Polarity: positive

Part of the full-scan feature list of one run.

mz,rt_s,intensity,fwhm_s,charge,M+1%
707.396,856,4.9e1,6,-,-
649.405,856,4.5e1,7,1,66
807.381,856,4.2e1,4,-,-
386.684,856,2.3e1,5,-,-
626.320,856,2.2e1,3,-,-
1477.863,856,2.1e1,6,-,-
514.407,856,1.8e1,6,-,-
772.377,856,1.8e1,3,-,-
760.374,856,1.7e1,5,-,-
1450.896,856,1.5e1,5,-,-
145.957,856,1.5e1,6,-,-
688.420,856,1.5e1,3,-,-
1438.936,856,1.4e1,6,1,129
336.268,857,6.3e1,4,-,-
1444.895,857,4.1e1,5,-,-
868.320,857,3.3e1,7,-,-
726.385,857,2.5e1,5,-,-
769.380,857,6.3e1,3,1,55
353.271,857,6.2e1,3,-,-
738.423,857,5.3e1,4,2,79
1096.642,857,4.6e1,4,-,-
269.177,857,2.4e1,7,-,-
561.334,857,2.4e1,5,-,-
625.324,858,4.5e1,6,1,50
513.397,858,3.1e1,4,-,-
337.273,858,7.5e1,8,1,36
750.419,858,2.7e1,4,-,-
654.416,858,1.7e1,7,-,-
582.400,859,6.1e1,6,-,-
181.121,859,2.4e1,7,-,-
343.224,859,2.1e1,3,-,-
1194.735,859,1.5e1,6,-,-
603.420,859,5.9e1,5,-,-
1250.640,859,1.4e1,2,-,-
317.216,860,5.3e1,4,-,-
167.107,860,3.7e1,6,-,-
487.361,860,2.5e1,6,-,-
181.126,860,1.8e1,5,-,-
573.394,861,7.2e1,8,-,-
655.409,861,2.7e1,6,-,-
